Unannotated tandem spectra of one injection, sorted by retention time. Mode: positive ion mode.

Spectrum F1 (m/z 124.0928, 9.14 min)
(83.0645 1)|(84.0685 1)|(107.0651 2)|(124.0929 100)

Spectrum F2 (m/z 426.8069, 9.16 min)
(90.9833 100)|(91.9841 5)|(158.9668 16)|(162.9051 5)|(184.8664 6)
(184.8905 20)|(190.9030 19)|(192.9059 12)|(222.9770 6)|(226.9539 27)
(258.8214 6)|(260.8889 5)|(310.7782 5)|(310.8528 9)|(359.0185 5)
(384.9620 7)|(424.4893 8)|(425.1599 6)

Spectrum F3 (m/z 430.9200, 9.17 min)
(90.9829 11)|(120.9913 6)|(158.9711 11)|(184.8960 14)|(184.9669 9)
(226.9225 9)|(226.9555 100)|(261.0774 7)|(291.2364 6)|(295.1448 6)
(320.8797 6)|(333.2989 5)|(361.1980 5)|(362.9261 7)|(402.7531 5)
(429.2790 7)|(429.3100 12)|(429.3721 5)

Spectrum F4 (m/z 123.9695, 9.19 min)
(83.0670 100)|(84.0535 38)|(97.0805 31)|(100.9556 31)|(123.9718 57)

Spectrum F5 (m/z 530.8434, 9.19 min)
(90.9817 33)|(91.9872 6)|(107.9777 8)|(132.9917 11)|(147.0123 8)
(158.9681 13)|(159.9783 6)|(184.8968 16)|(185.8631 5)|(190.9069 7)
(191.9051 14)|(225.8790 6)|(226.9536 100)|(227.9537 5)|(386.6926 6)
(418.8645 8)|(492.7926 5)|(529.3295 6)

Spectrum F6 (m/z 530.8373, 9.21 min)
(90.9842 34)|(115.9741 7)|(158.9698 37)|(184.8996 8)|(190.9041 23)
(191.9069 13)|(192.8994 7)|(208.9151 11)|(226.9533 100)|(244.7952 10)
(259.1323 7)|(289.8098 7)|(362.9328 9)|(370.0574 7)|(414.7715 8)
(449.0191 8)|(529.0859 10)|(529.3086 11)

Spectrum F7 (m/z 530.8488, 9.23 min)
(90.9838 18)|(158.9682 27)|(190.9073 17)|(192.9072 5)|(200.9554 6)
(210.9210 4)|(226.8996 6)|(226.9561 100)|(247.9744 4)|(252.8794 5)
(284.8198 9)|(296.8790 5)|(311.9358 4)|(362.9288 14)|(395.1872 5)
(415.7836 4)|(527.3776 4)|(529.2625 4)

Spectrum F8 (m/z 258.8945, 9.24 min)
(90.9830 100)|(163.0954 5)|(185.9926 5)|(190.9042 12)|(203.8936 5)
(235.8976 6)|(257.1187 11)

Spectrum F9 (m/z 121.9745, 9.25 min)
(98.0117 18)|(103.9587 11)|(121.9715 100)

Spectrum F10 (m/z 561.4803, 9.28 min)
(90.9822 30)|(158.9684 64)|(191.0174 11)|(226.9545 100)|(245.1171 10)
(253.8855 9)|(282.2829 13)|(310.3121 16)|(316.9380 10)|(331.2040 10)
(422.9504 12)|(425.9293 10)|(458.2867 10)|(525.0587 11)|(559.3745 37)
(559.5182 45)|(559.8657 14)|(561.4848 91)

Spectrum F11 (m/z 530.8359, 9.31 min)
(90.9846 38)|(101.0793 4)|(158.9655 32)|(190.9218 7)|(191.0264 4)
(193.0133 4)|(200.9566 4)|(222.9796 5)|(226.9561 100)|(256.9578 4)
(284.8297 5)|(294.9431 5)|(322.9780 4)|(362.9220 14)|(396.2204 5)
(417.9227 4)|(488.4322 4)|(529.3177 4)

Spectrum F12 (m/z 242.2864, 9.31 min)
(85.1055 9)|(90.9859 6)|(107.9717 20)|(115.9679 5)|(119.0680 7)
(173.1092 7)|(184.8868 5)|(201.0169 6)|(221.0066 6)|(242.2878 100)

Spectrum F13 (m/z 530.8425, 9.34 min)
(90.9850 15)|(119.0937 4)|(129.9940 5)|(147.1213 4)|(158.9710 26)
(190.9104 9)|(191.9087 8)|(200.9567 5)|(208.9158 7)|(226.9550 100)
(236.0796 6)|(248.0665 7)|(284.8148 7)|(284.9120 4)|(360.9069 5)
(392.9425 5)|(396.9165 4)|(485.3151 4)

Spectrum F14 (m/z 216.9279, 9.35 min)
(80.9561 100)|(82.9513 19)|(90.9877 38)|(117.0620 15)|(154.1434 20)
(172.0916 18)

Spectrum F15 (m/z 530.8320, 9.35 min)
(90.9833 32)|(158.9672 40)|(184.8988 4)|(190.9012 8)|(191.9138 6)
(200.9529 7)|(226.9548 100)|(245.1402 5)|(247.0070 6)|(295.8720 5)
(310.8225 4)|(326.8810 5)|(341.0489 4)|(343.7644 4)|(362.9182 8)
(394.8869 4)|(420.3450 5)|(472.4112 6)

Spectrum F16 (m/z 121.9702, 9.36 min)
(120.9708 4)|(121.9714 100)|(122.0772 15)|(122.0971 8)|(122.1283 6)

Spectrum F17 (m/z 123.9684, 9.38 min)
(82.0741 12)|(82.9463 9)|(83.0677 18)|(84.0708 12)|(116.9836 12)
(123.9710 100)

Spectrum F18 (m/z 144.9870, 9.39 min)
(117.9848 1)|(121.9722 100)|(122.0351 2)|(122.9763 3)|(123.9685 5)
(131.9683 13)|(144.9878 38)

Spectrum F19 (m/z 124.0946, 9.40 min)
(82.9424 1)|(83.0657 3)|(84.0695 1)|(98.0678 1)|(124.0928 100)

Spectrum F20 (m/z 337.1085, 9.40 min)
(82.9493 7)|(90.9867 10)|(180.9566 7)|(184.8966 13)|(236.2339 6)
(278.1459 6)|(315.0249 7)|(319.1918 5)|(334.6900 7)|(335.1656 5)
(337.1069 100)

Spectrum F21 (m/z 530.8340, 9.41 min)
(90.9846 12)|(105.0752 4)|(135.0098 4)|(158.9703 33)|(159.9654 4)
(165.8288 3)|(184.8920 3)|(190.9003 6)|(191.9044 6)|(192.8898 4)
(226.9150 5)|(226.9549 100)|(294.9501 3)|(348.9433 4)|(420.7945 5)
(433.1643 5)|(462.8682 4)|(475.3104 4)

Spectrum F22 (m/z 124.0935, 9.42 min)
(83.0653 1)|(93.0294 1)|(115.9713 1)|(116.9783 1)|(117.0511 1)
(124.0929 100)

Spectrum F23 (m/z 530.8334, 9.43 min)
(90.9828 34)|(158.9693 35)|(161.0326 6)|(172.9834 4)|(184.8974 6)
(190.9080 11)|(191.9043 8)|(192.8989 5)|(226.9543 100)|(227.9582 7)
(240.9739 4)|(295.9466 5)|(304.9785 4)|(326.9592 4)|(397.0138 5)
(465.2382 8)|(528.4345 7)|(530.8394 6)

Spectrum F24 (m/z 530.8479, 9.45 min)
(90.9839 36)|(113.1039 5)|(140.0805 5)|(158.9712 27)|(226.9554 100)
(227.9553 4)|(284.8260 4)|(294.9477 5)|(336.9201 4)|(352.7984 8)
(362.9255 7)|(415.9620 4)|(460.9928 4)|(465.2159 4)|(487.9985 5)
(489.0051 4)|(504.1784 4)|(508.0576 5)

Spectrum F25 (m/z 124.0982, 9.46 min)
(83.0695 100)|(105.0495 45)|(116.9767 41)

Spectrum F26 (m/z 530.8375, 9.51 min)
(90.9832 17)|(91.9863 2)|(101.0706 2)|(149.0129 3)|(158.9684 22)
(190.9089 2)|(194.0549 2)|(198.0359 4)|(226.9544 100)|(228.0491 2)
(343.9136 2)|(362.9302 6)|(415.0089 2)|(416.0273 2)|(418.8016 3)
(441.3384 2)|(463.1889 2)|(494.8853 4)

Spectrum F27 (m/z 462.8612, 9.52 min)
(90.9829 82)|(107.0163 5)|(158.9695 39)|(163.0051 7)|(184.8930 4)
(185.8945 7)|(220.0988 6)|(226.9543 100)|(227.9550 7)|(233.1186 6)
(258.9593 5)|(326.8798 7)|(352.7964 4)|(383.0177 5)|(393.3052 5)
(405.2399 5)|(460.2671 7)|(461.1040 5)

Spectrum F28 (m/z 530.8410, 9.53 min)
(80.9533 4)|(90.9834 10)|(158.9689 24)|(200.9637 5)|(210.9196 3)
(226.9536 100)|(227.9364 3)|(261.1945 4)|(286.9871 3)|(292.9801 3)
(318.8053 3)|(318.9948 3)|(327.1434 4)|(329.0314 3)|(362.9199 5)
(392.9348 3)|(415.8036 4)|(529.3377 3)

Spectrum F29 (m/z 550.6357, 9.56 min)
(80.9569 4)|(90.9871 4)|(128.9577 3)|(216.9286 3)|(217.1911 4)
(218.9239 3)|(219.1805 4)|(226.9502 3)|(232.1066 4)|(243.9442 5)
(252.0697 3)|(276.9629 3)|(280.8797 3)|(298.3543 14)|(299.3513 5)
(506.9672 3)|(510.8878 3)|(550.6288 100)

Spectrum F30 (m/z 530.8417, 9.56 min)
(90.9840 22)|(122.9886 3)|(128.9578 3)|(158.0276 3)|(158.9375 3)
(158.9697 24)|(159.9727 4)|(161.0222 3)|(184.8969 4)|(190.9141 4)
(200.9563 3)|(226.9548 100)|(227.9586 3)|(243.9489 3)|(325.0580 3)
(394.8897 3)|(528.0079 4)|(529.0089 3)

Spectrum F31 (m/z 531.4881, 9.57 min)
(90.9843 28)|(96.0865 3)|(107.9719 3)|(135.0090 11)|(158.9670 34)
(184.8956 4)|(190.9052 3)|(226.9245 4)|(226.9561 100)|(227.9593 3)
(235.0400 3)|(280.2778 4)|(308.3302 5)|(309.1475 7)|(415.7801 3)
(420.7875 4)|(527.5351 4)|(531.4849 100)

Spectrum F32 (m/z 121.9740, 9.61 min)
(98.9559 5)|(121.9719 100)

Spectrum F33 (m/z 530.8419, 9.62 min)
(90.9832 12)|(91.9841 2)|(107.9737 3)|(108.9949 2)|(158.9702 19)
(188.9807 2)|(190.9004 2)|(226.9551 100)|(228.9563 3)|(252.8788 2)
(294.9435 5)|(326.8801 3)|(356.3108 2)|(362.9219 7)|(365.0892 3)
(396.1917 3)|(425.1446 2)|(450.9948 2)

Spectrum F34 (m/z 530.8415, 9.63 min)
(80.9544 4)|(90.9829 27)|(122.9866 4)|(158.9675 39)|(159.9707 3)
(193.0788 5)|(200.9495 4)|(226.9556 100)|(227.9561 9)|(243.9426 3)
(256.9439 4)|(257.0476 5)|(258.9133 4)|(316.9378 3)|(364.8663 4)
(416.8831 4)|(420.7788 7)|(462.9772 4)

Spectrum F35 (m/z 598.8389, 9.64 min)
(90.9839 40)|(158.9677 34)|(182.9082 11)|(184.8872 13)|(226.9546 100)
(253.8701 9)|(264.9687 11)|(276.9063 10)|(294.9362 20)|(336.9304 8)
(362.9169 9)|(404.9850 10)|(430.9160 29)|(462.8548 13)|(546.1960 9)
(583.5968 11)|(596.6021 15)|(597.3105 9)

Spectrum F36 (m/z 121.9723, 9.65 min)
(121.9718 100)|(122.0714 4)|(122.0990 5)

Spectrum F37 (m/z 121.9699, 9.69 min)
(105.0789 4)|(121.9703 100)

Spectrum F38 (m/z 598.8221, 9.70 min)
(81.0250 6)|(90.9826 20)|(158.9689 8)|(200.9538 8)|(204.9935 6)
(226.9570 100)|(227.9582 7)|(256.9665 5)|(266.2656 6)|(284.2910 5)
(293.7165 6)|(294.9435 6)|(303.9498 5)|(309.1985 7)|(328.8890 6)
(362.9359 23)|(430.9196 25)|(596.5922 9)

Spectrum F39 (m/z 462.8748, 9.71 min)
(90.9830 64)|(122.9885 5)|(158.9686 72)|(226.9011 6)|(226.9527 100)
(227.9521 9)|(247.9555 5)|(254.9869 9)|(258.9593 9)|(261.1490 6)
(294.8736 8)|(300.9060 5)|(322.1613 5)|(323.1484 5)|(350.7975 5)
(395.2448 5)|(425.0385 6)|(460.2871 6)

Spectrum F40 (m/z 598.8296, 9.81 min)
(80.9555 4)|(90.9845 9)|(108.9986 4)|(140.9791 6)|(158.9671 30)
(200.9537 8)|(226.9544 100)|(252.8797 5)|(294.9429 21)|(308.2996 4)
(362.9270 28)|(363.9404 5)|(392.8956 5)|(430.9147 16)|(472.9648 5)
(534.9062 6)|(596.3067 4)|(596.5905 4)

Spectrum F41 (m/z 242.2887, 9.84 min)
(85.1092 16)|(90.9850 12)|(107.9719 3)|(124.1192 3)|(134.0762 4)
(149.0001 4)|(173.0260 4)|(184.8964 3)|(202.1175 4)|(213.1281 3)
(242.2862 100)

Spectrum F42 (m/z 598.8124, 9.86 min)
(90.9842 29)|(132.9978 8)|(158.9696 37)|(170.0309 5)|(184.8958 6)
(190.9749 5)|(200.9572 14)|(226.9565 100)|(294.9422 12)|(326.8918 5)
(326.9508 11)|(336.9506 5)|(362.9292 37)|(364.9327 13)|(453.0255 5)
(462.8561 6)|(596.3889 7)|(596.5825 5)

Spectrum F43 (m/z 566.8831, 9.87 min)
(90.9836 29)|(158.9676 34)|(226.9189 5)|(226.9550 100)|(227.9599 5)
(237.1110 5)|(281.2278 5)|(284.8165 6)|(294.9415 20)|(310.3147 7)
(327.3372 4)|(354.8221 6)|(362.9237 30)|(384.9594 4)|(396.9040 5)
(430.9159 24)|(450.9885 4)|(456.3992 5)

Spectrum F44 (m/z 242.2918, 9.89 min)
(86.1116 28)|(90.9842 62)|(107.9469 25)|(107.9714 100)|(115.9728 33)
(173.0802 21)|(175.0383 41)|(195.9830 34)|(200.9884 32)|(203.0986 26)
(212.9064 22)

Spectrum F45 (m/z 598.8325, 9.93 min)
(90.9833 13)|(148.0189 5)|(158.9671 23)|(226.9549 100)|(228.9576 8)
(269.2534 6)|(294.9362 20)|(298.1770 8)|(362.9327 28)|(363.9327 7)
(394.8963 7)|(430.9262 16)|(504.8539 5)|(596.3790 6)|(596.4871 7)
(596.6068 6)|(596.8860 5)|(597.3153 7)

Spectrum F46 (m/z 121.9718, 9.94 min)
(95.0403 5)|(121.9722 100)

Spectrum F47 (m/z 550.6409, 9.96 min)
(80.9551 52)|(216.9210 29)|(231.0665 19)|(243.9534 55)|(280.9988 17)
(286.9994 19)|(298.3478 100)|(299.3546 37)|(320.9646 26)|(345.2407 30)
(382.9724 16)|(416.8361 17)|(442.9323 23)|(508.9984 20)|(547.8452 18)
(548.4293 17)|(548.5628 17)|(549.0631 16)

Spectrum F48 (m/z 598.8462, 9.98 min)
(90.9841 25)|(158.9675 29)|(163.0078 5)|(200.9307 4)|(200.9549 6)
(226.9548 100)|(227.9619 6)|(257.9094 6)|(294.9342 10)|(298.9722 4)
(324.8960 4)|(362.8892 5)|(362.9246 28)|(392.0132 4)|(393.9880 5)
(430.9098 7)|(488.7713 4)|(597.2833 5)

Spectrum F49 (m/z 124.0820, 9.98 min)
(83.0679 100)|(100.0749 22)|(107.0662 51)

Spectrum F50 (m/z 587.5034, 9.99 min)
(90.9848 35)|(118.9773 13)|(137.1399 15)|(158.9668 37)|(216.9294 27)
(226.9522 28)|(254.9622 12)|(268.9424 13)|(331.9264 20)|(343.2289 15)
(352.8966 12)|(385.1741 13)|(450.2708 13)|(453.9879 15)|(470.7715 13)
(567.5813 14)|(584.9848 14)|(587.4971 100)

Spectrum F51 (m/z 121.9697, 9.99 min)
(91.7630 7)|(121.9724 100)

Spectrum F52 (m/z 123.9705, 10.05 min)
(78.9779 12)|(83.0668 61)|(107.0587 15)|(123.9715 100)

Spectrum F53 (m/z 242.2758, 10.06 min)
(85.1091 24)|(90.9815 100)|(99.1242 12)|(107.9691 30)|(113.1369 15)
(177.0694 12)|(195.9730 11)|(203.0953 13)

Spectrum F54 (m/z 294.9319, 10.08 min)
(90.9831 100)|(145.9373 2)|(156.9582 3)|(158.9107 2)|(158.9684 81)
(159.1902 3)|(159.9735 4)|(161.9604 2)|(162.0188 3)|(175.0386 2)
(176.9842 2)|(207.1017 2)|(224.9883 3)|(226.9550 80)|(227.9657 2)
(228.1059 2)|(228.9416 3)

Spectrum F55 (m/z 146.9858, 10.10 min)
(80.0936 2)|(92.9421 2)|(105.9587 1)|(121.9727 6)|(122.9753 6)
(123.9703 100)|(124.9609 2)|(126.0727 2)|(132.9709 2)|(133.9645 13)
(139.9864 1)|(146.9847 19)

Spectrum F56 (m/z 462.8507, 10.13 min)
(90.8950 3)|(90.9641 3)|(90.9844 49)|(99.0449 5)|(120.9968 5)
(132.9910 3)|(158.9686 54)|(159.9747 4)|(163.0272 3)|(189.0175 3)
(200.9502 4)|(214.0281 4)|(226.9547 100)|(256.9832 4)|(260.0009 3)
(293.1729 3)|(326.9070 3)|(403.2509 3)

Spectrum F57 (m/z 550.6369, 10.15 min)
(80.9560 29)|(90.9828 25)|(158.9758 20)|(190.9035 21)|(207.0317 25)
(226.9569 69)|(243.9422 98)|(244.9369 19)|(275.1119 24)|(276.9539 31)
(280.9290 18)|(296.3358 17)|(298.3471 100)|(403.0484 17)|(431.3023 17)
(486.9815 19)|(509.3980 20)|(548.3281 22)

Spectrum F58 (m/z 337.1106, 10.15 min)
(135.0015 69)|(184.8909 40)|(198.1953 50)|(200.9676 100)|(201.1509 38)
(252.8798 55)|(256.2700 52)|(268.9574 76)|(268.9853 40)|(277.9444 45)
(319.2239 40)|(335.1186 45)

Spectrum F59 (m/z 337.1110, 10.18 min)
(83.0488 9)|(90.9846 13)|(132.9919 9)|(135.0103 7)|(140.9783 7)
(194.1030 6)|(196.0220 11)|(200.9525 12)|(209.0504 9)|(240.2350 7)
(258.0646 5)|(268.9045 5)|(269.0006 10)|(270.9839 7)|(279.1590 6)
(335.2830 5)|(337.1093 100)

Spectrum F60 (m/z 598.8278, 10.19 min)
(158.9684 33)|(190.9094 3)|(200.9600 6)|(226.9544 100)|(252.8700 3)
(294.9410 13)|(298.9792 5)|(326.9481 5)|(362.9240 35)|(364.9336 4)
(394.8832 3)|(430.9168 8)|(432.9263 5)|(460.9243 3)|(504.9194 4)
(530.9702 3)|(532.3173 3)|(596.8748 3)

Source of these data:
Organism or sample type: Homo sapiens
Acquired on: impact
Extract: ethanol-water (9:1)
Clinical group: healthy
Material: feces
Method: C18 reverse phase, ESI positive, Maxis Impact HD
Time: day 2
Title: Malawi Legume Study
